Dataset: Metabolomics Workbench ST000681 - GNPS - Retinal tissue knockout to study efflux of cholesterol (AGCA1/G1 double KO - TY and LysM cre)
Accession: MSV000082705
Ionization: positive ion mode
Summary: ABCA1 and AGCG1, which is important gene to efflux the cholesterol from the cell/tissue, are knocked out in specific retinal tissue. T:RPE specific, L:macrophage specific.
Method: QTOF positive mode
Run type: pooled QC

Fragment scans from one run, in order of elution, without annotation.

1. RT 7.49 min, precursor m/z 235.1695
Dominant, >50%: 235.1680. Intermediate, 15-50%: 57.0731 / 123.0453 / 179.1075. Minor, <15%: 84.0842 / 101.0565.

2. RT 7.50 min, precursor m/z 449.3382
Dominant, >50%: 301.1420. Intermediate, 15-50%: 59.0633 / 449.3367. Minor, <15%: 235.1706.

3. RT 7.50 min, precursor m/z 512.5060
Dominant, >50%: 301.1412 / 512.4997. Intermediate, 15-50%: 449.3399. Minor, <15%: 198.9902 / 235.1698 / 256.2630 / 283.2635 / 327.1995 / 449.4827 / 495.4791.

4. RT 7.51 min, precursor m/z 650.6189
Dominant, >50%: 639.4954 / 650.6191. Minor, <15%: 59.0634 / 574.5540.

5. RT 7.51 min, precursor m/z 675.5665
Dominant, >50%: 639.4963 / 650.6190. Intermediate, 15-50%: 59.0635 / 675.5689. Minor, <15%: 262.2507 / 574.5538 / 592.5641.

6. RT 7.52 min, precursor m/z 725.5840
Dominant, >50%: 313.2746 / 704.5584. Intermediate, 15-50%: 392.2917 / 563.5367. Minor, <15%: 257.2486 / 294.3159 / 307.3014 / 436.2802 / 665.4565 / 725.5870.

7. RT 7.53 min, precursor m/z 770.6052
Dominant, >50%: 704.5584 / 770.5997. Intermediate, 15-50%: 313.2746 / 392.2934 / 563.5410. Minor, <15%: 307.3009 / 665.4542 / 711.5178 / 725.5327 / 725.5834.

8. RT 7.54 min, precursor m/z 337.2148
Dominant, >50%: 149.0239. Minor, <15%: 59.0634 / 121.0290 / 205.0866 / 337.2130.

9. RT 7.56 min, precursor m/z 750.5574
Dominant, >50%: 750.5574. Intermediate, 15-50%: 721.5083. Minor, <15%: 88.1134 / 683.4966 / 685.4370 / 726.5413 / 748.1649.

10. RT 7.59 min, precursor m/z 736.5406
Dominant, >50%: 685.4376. Intermediate, 15-50%: 736.5480. Minor, <15%: 74.0982 / 184.0739 / 439.2070 / 495.2656 / 551.3256 / 607.3898 / 663.4525.

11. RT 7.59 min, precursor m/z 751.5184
Dominant, >50%: 685.4386 / 736.5521. Intermediate, 15-50%: 88.1139 / 663.4544. Minor, <15%: 89.1162 / 439.2026 / 495.2655 / 551.3294 / 607.3951 / 749.1641.

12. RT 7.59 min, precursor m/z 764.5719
Dominant, >50%: 751.5637 / 764.5773. Minor, <15%: 102.1293 / 184.0731 / 579.5365 / 607.3964 / 623.4973 / 663.4513 / 685.4282 / 736.5528.

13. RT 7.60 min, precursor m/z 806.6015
Dominant, >50%: 802.5739 / 806.5931. Intermediate, 15-50%: 759.5309 / 787.6672. Minor, <15%: 184.0736 / 386.2801 / 415.3199 / 661.5530 / 665.5865 / 750.5361.

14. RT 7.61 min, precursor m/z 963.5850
Dominant, >50%: 813.6851 / 866.6637. Intermediate, 15-50%: 184.0740 / 685.4377 / 963.5861. Minor, <15%: 301.1416 / 630.5585 / 754.5433 / 795.6730 / 813.6091.

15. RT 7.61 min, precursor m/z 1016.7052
Dominant, >50%: 685.4352 / 813.6830 / 866.6628 / 1016.7112. Intermediate, 15-50%: 963.5800. Minor, <15%: 184.0739 / 301.1419 / 795.6730 / 963.6710 / 963.7280.

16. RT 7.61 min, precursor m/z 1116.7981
Dominant, >50%: 1016.7161 / 1116.7990. Intermediate, 15-50%: 685.4339 / 813.6792 / 866.6593. Minor, <15%: 184.0739 / 813.5968 / 963.5907 / 963.7164.

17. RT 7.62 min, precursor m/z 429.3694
Dominant, >50%: 149.0258 / 429.3752. Intermediate, 15-50%: 163.1136 / 165.0908 / 251.1968. Minor, <15%: 57.0717 / 59.0642 / 205.1238 / 251.1574 / 251.1781.

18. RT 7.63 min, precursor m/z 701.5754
Dominant, >50%: 665.4951. Intermediate, 15-50%: 497.2721 / 553.3385 / 609.3961. Minor, <15%: 440.2105 / 441.2139 / 496.2710 / 552.3320 / 608.3912 / 701.5746.

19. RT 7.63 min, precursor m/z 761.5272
Dominant, >50%: 339.2912 / 730.5776. Intermediate, 15-50%: 392.2936 / 589.5548. Minor, <15%: 184.0740 / 294.3161 / 307.2984 / 462.3024 / 665.4599 / 665.5040.

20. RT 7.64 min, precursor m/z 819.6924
Dominant, >50%: 809.6510. Intermediate, 15-50%: 184.0735 / 626.5835 / 750.5732 / 761.5894. Minor, <15%: 185.0768 / 186.0792 / 219.1752 / 339.2914 / 730.5763.

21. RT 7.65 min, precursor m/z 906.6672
Dominant, >50%: 790.6333 / 848.6472. Intermediate, 15-50%: 651.5328 / 792.5577. Minor, <15%: 184.0740 / 809.6558 / 819.6796 / 906.6782.

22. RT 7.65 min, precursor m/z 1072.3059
Dominant, >50%: 790.6298 / 848.6361 / 1072.3064. Intermediate, 15-50%: 371.1031 / 651.5342 / 792.5531. Minor, <15%: 355.0688 / 445.1202 / 819.6658 / 906.6860.

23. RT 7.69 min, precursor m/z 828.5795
Dominant, >50%: 812.6114 / 828.5853. Minor, <15%: 309.2784 / 607.5653 / 627.5339 / 629.5468 / 753.5377 / 785.5472 / 804.5868 / 812.5273.

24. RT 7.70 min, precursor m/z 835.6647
Dominant, >50%: 835.6569. Intermediate, 15-50%: 812.6101 / 828.5855. Minor, <15%: 184.0735 / 309.2778 / 652.5960 / 753.5334 / 776.5914 / 785.5413 / 828.6820.

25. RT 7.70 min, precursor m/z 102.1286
Dominant, >50%: 60.0475 / 102.1287. Intermediate, 15-50%: 60.0838. Minor, <15%: 57.0725 / 58.0677 / 74.0991.

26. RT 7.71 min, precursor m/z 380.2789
Dominant, >50%: 102.1290 / 149.0239. Minor, <15%: 60.0844 / 88.1151 / 195.1240 / 205.0780 / 251.0523 / 279.0944 / 337.2157 / 380.2751.

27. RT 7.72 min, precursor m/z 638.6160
Dominant, >50%: 313.2738 / 363.2903 / 601.5181 / 605.3135 / 636.5556. Intermediate, 15-50%: 289.2536 / 413.2683 / 619.5246. Minor, <15%: 605.4763 / 638.6113.

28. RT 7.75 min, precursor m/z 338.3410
Dominant, >50%: 59.0633 / 149.0240 / 150.0267 / 151.0284. Minor, <15%: 60.0669 / 60.0848 / 206.0856 / 207.0927 / 281.1670 / 338.3376.

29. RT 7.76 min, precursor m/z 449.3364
Dominant, >50%: 149.0242. Intermediate, 15-50%: 59.0633 / 391.2855 / 449.3388. Minor, <15%: 121.0305 / 167.0340 / 279.1594 / 366.2646.

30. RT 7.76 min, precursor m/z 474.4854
Dominant, >50%: 149.0233 / 391.2828 / 449.3374. Minor, <15%: 89.0632 / 107.0698 / 167.0344 / 191.0840 / 279.1617 / 366.2651 / 457.4638.

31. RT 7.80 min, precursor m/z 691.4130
Dominant, >50%: 591.4954. Intermediate, 15-50%: 551.5008. Minor, <15%: 301.1424 / 313.2714 / 413.2653 / 586.5372 / 691.4199.

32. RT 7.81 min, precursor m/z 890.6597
Dominant, >50%: 806.6327. Intermediate, 15-50%: 633.5782 / 651.5300 / 774.6017 / 836.5461 / 836.6459 / 890.6642. Minor, <15%: 184.0732 / 796.5786 / 836.5865.

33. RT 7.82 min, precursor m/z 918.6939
Dominant, >50%: 806.6383 / 890.6650 / 918.6947. Intermediate, 15-50%: 184.0739 / 633.5782 / 651.5337 / 836.5441 / 836.6373. Minor, <15%: 774.6039 / 796.5779.

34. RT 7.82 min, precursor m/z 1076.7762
Dominant, >50%: 1018.7228. Intermediate, 15-50%: 981.6351 / 1040.7081 / 1076.7777. Minor, <15%: 184.0739 / 835.6558 / 857.6423 / 1015.4658.

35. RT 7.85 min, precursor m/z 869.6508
Dominant, >50%: 591.4929 / 869.6608. Intermediate, 15-50%: 301.1406 / 627.5441 / 647.5004. Minor, <15%: 184.0735 / 385.2740 / 647.6188 / 684.5922 / 811.6057.

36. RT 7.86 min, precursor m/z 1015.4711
Dominant, >50%: 591.4944 / 869.6728. Intermediate, 15-50%: 301.1411 / 647.5038. Minor, <15%: 184.0732 / 627.5242 / 627.5565 / 627.6052 / 811.6107 / 869.5225.

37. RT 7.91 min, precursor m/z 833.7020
Dominant, >50%: 833.7095. Intermediate, 15-50%: 184.0737. Minor, <15%: 385.2737 / 386.2788 / 392.2918 / 393.2954 / 636.5441 / 777.5621 / 801.5497 / 801.6843.

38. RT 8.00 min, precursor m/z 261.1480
Dominant, >50%: 159.0166 / 261.1493. Intermediate, 15-50%: 116.9842. Minor, <15%: 140.0037.

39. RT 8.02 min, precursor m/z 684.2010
Dominant, >50%: 667.5266 / 684.2021. Intermediate, 15-50%: 429.0890. Minor, <15%: 221.0833 / 225.0421 / 239.0945 / 299.0598 / 341.0179 / 355.0705 / 359.0290.

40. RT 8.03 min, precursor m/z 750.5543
Dominant, >50%: 684.2007 / 703.5972 / 750.5567. Intermediate, 15-50%: 667.5223 / 668.5300. Minor, <15%: 88.1135 / 355.0779 / 359.0270 / 429.0867 / 684.5051.

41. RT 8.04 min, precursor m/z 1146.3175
Dominant, >50%: 994.7264. Intermediate, 15-50%: 776.6487 / 1146.3202. Minor, <15%: 184.0733 / 667.5281 / 668.5320 / 684.2065 / 703.6001 / 750.5592 / 776.5547.

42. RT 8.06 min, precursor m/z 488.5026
Dominant, >50%: 478.3878. Intermediate, 15-50%: 149.0241. Minor, <15%: 107.0722 / 150.0271 / 151.0294 / 280.1624 / 289.2736 / 393.1989 / 393.2905 / 471.5029.

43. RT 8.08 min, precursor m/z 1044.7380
Dominant, >50%: 1044.7437. Intermediate, 15-50%: 628.6023 / 678.6507 / 683.5017 / 732.5939. Minor, <15%: 184.0738 / 313.2753 / 341.3051 / 420.3222 / 646.6102.

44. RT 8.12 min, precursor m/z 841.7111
Dominant, >50%: 758.6001 / 808.6143 / 841.7101. Intermediate, 15-50%: 184.0734 / 389.3064 / 656.5677. Minor, <15%: 367.3217 / 392.2942 / 420.3251 / 704.6605.

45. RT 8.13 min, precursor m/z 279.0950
Dominant, >50%: 149.0241. Intermediate, 15-50%: 205.0866. Minor, <15%: 57.0732 / 65.0413 / 121.0295 / 149.8233.

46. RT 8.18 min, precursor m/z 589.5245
Dominant, >50%: 413.2666. Intermediate, 15-50%: 301.1418. Minor, <15%: 59.0639 / 189.0162 / 279.0986 / 309.2224 / 366.2643.

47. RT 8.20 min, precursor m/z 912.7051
Dominant, >50%: 837.6796 / 844.6752. Intermediate, 15-50%: 184.0730 / 760.5880. Minor, <15%: 651.5283 / 652.5365 / 654.6140 / 778.6066 / 836.5536 / 837.5526.

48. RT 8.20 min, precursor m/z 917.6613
Dominant, >50%: 837.6840 / 844.6756. Intermediate, 15-50%: 760.5872 / 917.6645. Minor, <15%: 651.5340 / 652.5388 / 654.6161 / 778.6119 / 836.5510 / 837.5544.

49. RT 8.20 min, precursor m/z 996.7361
Dominant, >50%: 844.6801 / 996.7421. Intermediate, 15-50%: 184.0719 / 837.6787 / 917.6602. Minor, <15%: 651.5353 / 652.5325 / 760.5951 / 778.5927 / 836.5417.

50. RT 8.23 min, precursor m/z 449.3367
Dominant, >50%: 59.0630. Intermediate, 15-50%: 449.3372. Minor, <15%: 149.0231 / 175.1316 / 205.0033 / 233.1777 / 337.2150 / 425.3099 / 425.3267 / 442.3389.

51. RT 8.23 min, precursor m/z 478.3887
Dominant, >50%: 88.1137. Intermediate, 15-50%: 442.3352 / 449.3333 / 478.3943. Minor, <15%: 149.0232 / 175.1280 / 337.2217 / 425.3105 / 449.2745 / 449.4559.

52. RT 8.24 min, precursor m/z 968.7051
Dominant, >50%: 946.7294. Intermediate, 15-50%: 968.7086. Minor, <15%: 184.0739 / 579.5393 / 909.6373.

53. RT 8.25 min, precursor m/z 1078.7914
Dominant, >50%: 1068.7412. Intermediate, 15-50%: 885.6760 / 1009.6683 / 1020.7426. Minor, <15%: 863.6964 / 1069.7373 / 1078.8008.

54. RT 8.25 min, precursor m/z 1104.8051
Dominant, >50%: 1046.7566. Intermediate, 15-50%: 1104.8108. Minor, <15%: 184.0737 / 885.6732 / 1009.6657 / 1020.7484 / 1043.4199 / 1047.7715 / 1068.7433 / 1078.7941.

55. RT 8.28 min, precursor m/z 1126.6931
Dominant, >50%: 1043.7285 / 1126.7045. Intermediate, 15-50%: 918.6917 / 1068.7443. Minor, <15%: 627.5345 / 664.5802 / 860.6673 / 885.6883 / 984.6531 / 1009.6774.

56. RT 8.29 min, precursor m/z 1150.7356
Dominant, >50%: 1068.7391 / 1150.7402. Intermediate, 15-50%: 1043.7278 / 1126.6997. Minor, <15%: 885.6743 / 918.6942 / 984.6415 / 1009.6645 / 1049.7742 / 1069.7428.

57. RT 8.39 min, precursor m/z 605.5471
Dominant, >50%: 548.4278 / 603.5362. Intermediate, 15-50%: 264.2691 / 265.2731. Minor, <15%: 252.2686 / 282.2820 / 283.2830 / 292.3025 / 358.2551 / 587.6046.

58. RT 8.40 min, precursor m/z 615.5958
Dominant, >50%: 579.5369. Intermediate, 15-50%: 313.2740 / 341.3064 / 580.5411 / 605.5558 / 605.6025. Minor, <15%: 314.2788 / 342.3129 / 548.4272 / 603.5364.

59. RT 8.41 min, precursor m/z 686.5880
Dominant, >50%: 264.2695 / 630.6205. Intermediate, 15-50%: 648.6241 / 686.5844. Minor, <15%: 252.2674 / 282.2785 / 385.3315 / 391.2816 / 600.6075 / 612.6052.

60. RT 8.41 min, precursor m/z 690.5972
Dominant, >50%: 630.6177. Intermediate, 15-50%: 264.2677 / 686.5862. Minor, <15%: 282.2819 / 385.3320 / 391.2864 / 612.6134 / 648.6346 / 651.5977 / 690.6038.

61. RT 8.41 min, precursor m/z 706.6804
Dominant, >50%: 706.6821. Intermediate, 15-50%: 59.0636 / 630.6190. Minor, <15%: 264.2708 / 385.3308 / 391.2854 / 612.6062 / 648.6275 / 686.5782 / 690.6066.

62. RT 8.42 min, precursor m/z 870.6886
Dominant, >50%: 706.6833. Intermediate, 15-50%: 630.6179 / 870.6939. Minor, <15%: 184.0729 / 264.2693 / 391.2882 / 612.6192 / 648.6245 / 686.5879 / 690.5894.

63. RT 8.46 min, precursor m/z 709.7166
Dominant, >50%: 645.5557 / 663.4542 / 680.6685. Intermediate, 15-50%: 607.3899 / 644.5938 / 709.7097. Minor, <15%: 88.1129 / 495.2686 / 551.3267 / 680.4944.

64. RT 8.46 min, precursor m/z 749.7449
Dominant, >50%: 645.5710 / 663.4491 / 680.6642. Intermediate, 15-50%: 607.3896 / 709.7058. Minor, <15%: 495.2698 / 551.3312 / 644.5916 / 709.4212 / 749.7450.

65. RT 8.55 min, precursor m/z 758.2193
Dominant, >50%: 758.2213. Minor, <15%: 239.0944 / 299.0620 / 355.0691 / 359.0280 / 415.0331 / 429.0879 / 503.1071 / 631.5687 / 666.6049.

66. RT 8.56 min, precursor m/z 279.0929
Dominant, >50%: 149.0239. Intermediate, 15-50%: 205.0866. Minor, <15%: 57.0730 / 65.0411 / 121.0296 / 149.8235.

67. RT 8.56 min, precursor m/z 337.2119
Dominant, >50%: 149.0235. Intermediate, 15-50%: 59.0633. Minor, <15%: 121.0286 / 337.2114.

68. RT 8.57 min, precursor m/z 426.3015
Dominant, >50%: 413.2664. Intermediate, 15-50%: 149.0234 / 391.2854. Minor, <15%: 101.0613 / 167.0354 / 279.1614 / 301.1425 / 409.2793 / 411.9504.

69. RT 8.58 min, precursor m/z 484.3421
Dominant, >50%: 413.2678 / 478.3892. Minor, <15%: 149.0226 / 279.1623 / 301.1430 / 391.2844 / 391.3007 / 426.3013 / 467.3200 / 478.3170.

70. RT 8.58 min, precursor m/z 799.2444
Dominant, >50%: 413.2652. Intermediate, 15-50%: 301.1407. Minor, <15%: 478.3929 / 484.3423 / 691.4048 / 691.4384 / 691.5476 / 691.6383 / 691.6624 / 799.2488.

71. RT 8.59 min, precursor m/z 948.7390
Dominant, >50%: 948.7429. Intermediate, 15-50%: 184.0731 / 413.2661. Minor, <15%: 301.1422 / 391.2821 / 478.3910 / 670.6104 / 691.4231 / 691.6392 / 799.5812.

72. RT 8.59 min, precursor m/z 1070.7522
Dominant, >50%: 1070.7546. Intermediate, 15-50%: 1011.6815 / 1048.7759. Minor, <15%: 184.0734 / 865.7028 / 887.6887 / 1012.6875 / 1067.3378.

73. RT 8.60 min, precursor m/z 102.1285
Dominant, >50%: 102.1288. Intermediate, 15-50%: 60.0474 / 60.0841. Minor, <15%: 53.0062 / 57.0728 / 58.0681 / 72.0827 / 74.1002.

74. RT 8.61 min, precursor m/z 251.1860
Dominant, >50%: 59.0521 / 121.0263 / 149.0238. Intermediate, 15-50%: 57.0365 / 124.0494. Minor, <15%: 101.0786 / 233.1116.

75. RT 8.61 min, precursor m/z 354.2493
Dominant, >50%: 150.0279 / 151.0295. Intermediate, 15-50%: 149.0233 / 207.0898 / 317.1164 / 337.2167. Minor, <15%: 59.0521 / 206.0913 / 281.1752 / 354.2463.

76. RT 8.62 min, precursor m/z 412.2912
Dominant, >50%: 151.0304 / 317.1107 / 337.2209. Intermediate, 15-50%: 149.0233 / 150.0280 / 175.1342 / 281.1616 / 371.2031 / 371.2571 / 395.2694.

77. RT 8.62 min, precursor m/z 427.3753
Dominant, >50%: 207.0947 / 337.2254 / 412.2884. Intermediate, 15-50%: 149.0269 / 151.0243 / 175.1343 / 203.1311 / 354.2469 / 354.2661 / 395.2472.

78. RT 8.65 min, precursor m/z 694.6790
Dominant, >50%: 579.5333 / 668.6448. Intermediate, 15-50%: 618.6152. Minor, <15%: 59.0633 / 149.0219 / 264.2692 / 282.2783 / 600.6132 / 636.6290 / 650.6411.

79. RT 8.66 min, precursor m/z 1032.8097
Dominant, >50%: 1000.7712. Intermediate, 15-50%: 974.7544. Minor, <15%: 184.0729 / 996.7383 / 1032.8094.

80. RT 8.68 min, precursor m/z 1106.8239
Dominant, >50%: 1048.7711. Intermediate, 15-50%: 1074.7870 / 1086.7311 / 1106.8240. Minor, <15%: 184.0732 / 1027.6487 / 1075.7905 / 1096.7704 / 1097.7732 / 1098.7805.

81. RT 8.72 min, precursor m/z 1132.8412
Dominant, >50%: 1074.7865. Intermediate, 15-50%: 1097.7751 / 1132.8436. Minor, <15%: 184.0732 / 914.7068 / 1038.6913 / 1075.7897.

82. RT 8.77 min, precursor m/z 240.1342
Dominant, >50%: 127.0873. Intermediate, 15-50%: 240.1329. Minor, <15%: 85.0411 / 139.1208 / 164.0780 / 176.0277 / 195.1196 / 198.0856 / 198.1236 / 198.9867.

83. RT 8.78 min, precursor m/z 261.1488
Dominant, >50%: 240.1363. Intermediate, 15-50%: 98.9767 / 127.0911 / 198.0929 / 198.9843 / 240.1691. Minor, <15%: 158.0123 / 177.0189 / 177.0448 / 178.0510.

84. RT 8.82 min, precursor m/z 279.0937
Dominant, >50%: 149.0238. Intermediate, 15-50%: 205.0860. Minor, <15%: 57.0732 / 65.0412 / 121.0295 / 149.8232 / 279.0921.

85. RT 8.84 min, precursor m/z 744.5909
Dominant, >50%: 413.2648 / 647.5567. Intermediate, 15-50%: 301.1403. Minor, <15%: 197.0816 / 607.5626 / 609.5649 / 612.5902 / 691.4200 / 691.5265 / 691.6158.

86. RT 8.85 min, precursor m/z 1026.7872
Dominant, >50%: 1026.7826. Intermediate, 15-50%: 647.5563. Minor, <15%: 184.0738 / 301.1429 / 413.2625 / 607.5769 / 612.5988 / 691.4197 / 744.5906 / 785.6004.

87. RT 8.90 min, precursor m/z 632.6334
Dominant, >50%: 264.2696 / 352.3590 / 632.6273. Intermediate, 15-50%: 464.3680. Minor, <15%: 282.2853 / 352.1893 / 352.2390 / 352.2570 / 464.3102 / 614.6061.

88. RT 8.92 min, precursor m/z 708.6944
Dominant, >50%: 672.6237. Intermediate, 15-50%: 632.6317 / 650.4697 / 708.6966. Minor, <15%: 59.0634 / 264.2693 / 614.6310 / 650.6428 / 672.4644 / 672.5102.

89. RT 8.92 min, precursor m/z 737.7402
Dominant, >50%: 672.6228. Intermediate, 15-50%: 632.6326 / 650.4655 / 708.6946. Minor, <15%: 650.6355 / 672.5166 / 708.4185 / 708.4620 / 708.6090 / 737.7311.

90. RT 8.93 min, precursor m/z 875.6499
Dominant, >50%: 875.6507. Intermediate, 15-50%: 672.6266. Minor, <15%: 632.6269 / 650.4696 / 708.5980 / 708.6985 / 720.5886 / 737.5867 / 737.7416 / 788.6183.

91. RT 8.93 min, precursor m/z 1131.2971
Dominant, >50%: 875.6467 / 1131.2898. Minor, <15%: 355.0680 / 371.1000 / 372.1011 / 632.6405 / 672.6241 / 708.7029 / 737.5674 / 876.2629.

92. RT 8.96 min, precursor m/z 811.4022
Dominant, >50%: 811.4045. Intermediate, 15-50%: 709.3768. Minor, <15%: 184.0730 / 185.0761 / 626.5251 / 628.5374 / 693.3455 / 696.5063 / 750.4166 / 752.5301.

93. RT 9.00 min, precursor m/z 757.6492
Dominant, >50%: 647.4576. Intermediate, 15-50%: 721.4939 / 721.5718 / 757.6419. Minor, <15%: 59.0640 / 347.1781 / 397.2727 / 441.2939 / 591.3932.

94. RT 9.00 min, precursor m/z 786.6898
Dominant, >50%: 647.4554 / 760.5839. Intermediate, 15-50%: 184.0724. Minor, <15%: 88.1121 / 441.2862 / 721.4921 / 721.5779 / 757.5419 / 757.6378 / 757.6697.

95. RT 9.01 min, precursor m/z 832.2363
Dominant, >50%: 413.2663 / 760.5789 / 832.2408. Intermediate, 15-50%: 355.0710 / 647.4588 / 786.5966 / 803.5420. Minor, <15%: 721.4784 / 757.6400 / 786.6954.

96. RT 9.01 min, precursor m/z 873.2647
Dominant, >50%: 413.2654 / 832.2346. Intermediate, 15-50%: 355.0721 / 647.4595 / 760.5828 / 786.5955 / 803.5365 / 832.5821 / 873.2637. Minor, <15%: 786.7125.

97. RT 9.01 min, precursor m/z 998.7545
Dominant, >50%: 998.7545. Intermediate, 15-50%: 832.2341. Minor, <15%: 355.0667 / 413.2645 / 647.4601 / 760.5808 / 786.5915 / 803.5304 / 873.2639 / 939.6797.

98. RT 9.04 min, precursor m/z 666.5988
Dominant, >50%: 301.1407 / 626.6102 / 666.6000. Minor, <15%: 251.0025 / 310.2425 / 327.0786 / 340.2892 / 551.5017 / 599.5781 / 626.5217.

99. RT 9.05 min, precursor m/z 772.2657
Dominant, >50%: 734.5700. Intermediate, 15-50%: 184.0735 / 626.6141 / 666.6058. Minor, <15%: 301.1407 / 327.0727 / 369.1247 / 551.5042 / 626.5267 / 734.7379.

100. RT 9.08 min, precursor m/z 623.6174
Dominant, >50%: 623.6182. Intermediate, 15-50%: 371.1606 / 371.1993. Minor, <15%: 59.0639 / 268.9772 / 337.2707 / 371.2363 / 371.2621 / 371.3141 / 606.6365.

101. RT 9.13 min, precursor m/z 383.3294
Dominant, >50%: 383.3318. Intermediate, 15-50%: 301.1426 / 366.2647. Minor, <15%: 135.1190 / 157.1022 / 247.2417 / 279.0919 / 300.1923 / 365.3260 / 366.2135.

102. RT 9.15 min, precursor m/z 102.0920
Dominant, >50%: 60.0476. Intermediate, 15-50%: 60.0841. Minor, <15%: 57.0733 / 58.0678 / 72.0820 / 74.0982.

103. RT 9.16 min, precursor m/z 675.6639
Dominant, >50%: 360.3518 / 640.6277 / 642.4753 / 642.8779. Intermediate, 15-50%: 641.6934 / 642.0853 / 642.2988. Minor, <15%: 638.5919 / 642.6722 / 675.6664.

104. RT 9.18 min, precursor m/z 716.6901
Dominant, >50%: 716.6919. Intermediate, 15-50%: 59.0637 / 696.5945. Minor, <15%: 411.3479 / 577.5219 / 581.5381 / 680.6185 / 692.6930 / 710.6360 / 710.6942.

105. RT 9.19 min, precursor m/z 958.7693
Dominant, >50%: 680.6201. Intermediate, 15-50%: 301.1414 / 716.6915 / 958.7716. Minor, <15%: 679.6157 / 696.5924.

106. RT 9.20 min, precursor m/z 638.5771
Dominant, >50%: 621.3015. Intermediate, 15-50%: 279.1134 / 335.1674 / 509.1880 / 565.2455 / 620.6136 / 621.6067 / 621.6406. Minor, <15%: 57.0738 / 638.5684.

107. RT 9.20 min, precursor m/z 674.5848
Dominant, >50%: 639.6203. Intermediate, 15-50%: 359.3457. Minor, <15%: 281.2845 / 637.5844 / 638.6176 / 640.6327 / 657.6312 / 664.6490.

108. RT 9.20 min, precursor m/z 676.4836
Dominant, >50%: 360.3516 / 361.3556 / 641.6303. Intermediate, 15-50%: 640.6284 / 642.6907 / 643.0918 / 643.3038 / 643.4799 / 643.6710. Minor, <15%: 639.6135.

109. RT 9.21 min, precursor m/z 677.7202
Dominant, >50%: 642.6332. Intermediate, 15-50%: 360.3530 / 361.3565 / 362.3590 / 641.6320. Minor, <15%: 640.6241 / 644.0945 / 644.2924 / 644.6768 / 660.6464.

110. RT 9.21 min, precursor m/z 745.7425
Dominant, >50%: 679.6163. Intermediate, 15-50%: 642.6360 / 644.6407. Minor, <15%: 88.1136 / 361.3571 / 362.3564 / 363.3617 / 745.7353.

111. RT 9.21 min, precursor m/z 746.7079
Dominant, >50%: 679.6140. Intermediate, 15-50%: 642.6330 / 644.6400. Minor, <15%: 88.1134 / 89.0719 / 362.3588 / 640.6264 / 680.6213 / 686.6324 / 746.7124.

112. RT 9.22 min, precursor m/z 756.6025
Dominant, >50%: 679.6148 / 756.6064. Intermediate, 15-50%: 644.6374 / 696.5862. Minor, <15%: 337.2444 / 355.2519 / 642.6340 / 680.6194 / 745.7307 / 746.7123.

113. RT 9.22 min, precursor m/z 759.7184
Dominant, >50%: 756.6091. Intermediate, 15-50%: 355.2503 / 679.6144 / 696.5860. Minor, <15%: 373.2623 / 640.6292 / 642.6358 / 644.6359 / 746.7052 / 759.7283.

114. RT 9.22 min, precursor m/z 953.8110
Dominant, >50%: 640.6264 / 756.6061. Intermediate, 15-50%: 279.1591 / 675.6660 / 679.6130 / 696.5849. Minor, <15%: 205.0850 / 355.2531 / 759.5975 / 953.8099.

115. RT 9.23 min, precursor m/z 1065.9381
Dominant, >50%: 640.6298. Intermediate, 15-50%: 279.1588 / 391.2849 / 675.6661 / 756.6106. Minor, <15%: 149.0238 / 360.3521 / 679.6170 / 696.5791 / 953.8003.

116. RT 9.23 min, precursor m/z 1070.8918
Dominant, >50%: 413.2667 / 680.6219 / 1070.8960. Intermediate, 15-50%: 391.2848 / 640.6279. Minor, <15%: 279.1593 / 675.6667 / 679.6185 / 756.6085 / 1065.9303.

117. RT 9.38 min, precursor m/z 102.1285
Dominant, >50%: 102.1288. Intermediate, 15-50%: 60.0476 / 60.0839. Minor, <15%: 57.0731 / 58.0683 / 72.0826 / 74.0983 / 84.0828.

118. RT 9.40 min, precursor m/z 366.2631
Dominant, >50%: 88.1137. Intermediate, 15-50%: 301.1431. Minor, <15%: 279.0960 / 337.2158 / 366.2658.
